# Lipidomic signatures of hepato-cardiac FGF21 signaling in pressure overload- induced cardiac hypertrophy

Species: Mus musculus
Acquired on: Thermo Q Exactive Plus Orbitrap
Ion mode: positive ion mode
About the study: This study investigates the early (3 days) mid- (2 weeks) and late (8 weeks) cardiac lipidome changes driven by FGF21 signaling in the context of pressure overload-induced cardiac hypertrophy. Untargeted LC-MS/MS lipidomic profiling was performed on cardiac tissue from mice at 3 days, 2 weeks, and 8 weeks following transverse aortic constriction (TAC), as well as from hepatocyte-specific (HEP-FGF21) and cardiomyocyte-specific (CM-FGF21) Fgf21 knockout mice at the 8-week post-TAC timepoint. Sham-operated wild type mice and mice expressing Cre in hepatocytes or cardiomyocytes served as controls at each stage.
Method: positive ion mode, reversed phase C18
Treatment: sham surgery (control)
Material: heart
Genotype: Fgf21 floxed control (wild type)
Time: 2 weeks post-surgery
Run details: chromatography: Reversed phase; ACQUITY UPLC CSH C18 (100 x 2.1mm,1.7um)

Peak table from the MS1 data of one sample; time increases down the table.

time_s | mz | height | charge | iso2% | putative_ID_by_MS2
924 | 1052.8634 | 2.3e6 | 1 | - |
924 | 907.7298 | 1.8e6 | - | - |
924 | 936.7799 | 1.8e6 | 1 | - |
926 | 1471.0346 | 2.0e7 | 1 | 40 |
926 | 1445.0198 | 3.1e6 | 1 | 46 |
926 | 575.5030 | 3.1e6 | 1 | - | C37H67O4+
926 | 1427.9927 | 2.1e6 | 1 | - |
926 | 613.7986 | 1.9e6 | - | - |
928 | 946.7793 | 2.1e8 | 1 | 14 |
928 | 988.8323 | 1.7e7 | 1 | 5 |
928 | 1016.8630 | 1.6e7 | 1 | 26 |
928 | 1454.0081 | 1.2e7 | 1 | 41 |
928 | 1030.8785 | 9.4e6 | 1 | 26 |
928 | 975.8185 | 6.5e6 | 1 | - |
928 | 932.7703 | 3.6e6 | 1 | - | TG 57:9, C60H98O6 [M+NH4]+
928 | 906.7547 | 3.2e6 | 1 | - | TG 55:8, C58H96O6 [M+NH4]+
928 | 1002.8472 | 3.1e6 | 1 | - |
928 | 988.8074 | 2.3e6 | 1 | - |
928 | 792.7077 | 2.1e6 | - | - | TG 46:2, C49H90O6 [M+NH4]+
930 | 971.7874 | 3.8e7 | - | - |
930 | 996.8001 | 3.8e7 | 1 | - | TG 62:12, C65H102O6 [M+NH4]+
930 | 996.7764 | 5.4e6 | 1 | - |
930 | 1012.8319 | 4.9e6 | - | - |
930 | 818.7236 | 4.4e6 | 1 | - |
930 | 1480.0239 | 4.3e6 | 1 | 43 |
930 | 1040.8625 | 4.0e6 | 1 | - |
930 | 629.5505 | 3.3e6 | 1 | 12 |
930 | 1497.0504 | 2.7e6 | 1 | 23 |
930 | 894.7340 | 2.4e6 | - | - |
930 | 1066.8785 | 2.2e6 | 1 | - |
930 | 1055.8824 | 1.7e6 | - | - |
932 | 844.7391 | 3.5e7 | 1 | 17 | TG 50:4, C53H94O6 [M+NH4]+
932 | 912.8010 | 8.7e6 | 1 | - | C58H106NO6+
932 | 970.7629 | 7.5e6 | 1 | - |
932 | 972.7738 | 7.1e6 | 1 | - |
932 | 954.8468 | 4.9e6 | 1 | - |
932 | 886.7861 | 4.4e6 | 1 | - |
932 | 1014.8464 | 4.2e6 | 1 | 52 |
932 | 920.7477 | 3.6e6 | - | - |
932 | 945.7502 | 2.5e6 | - | - |
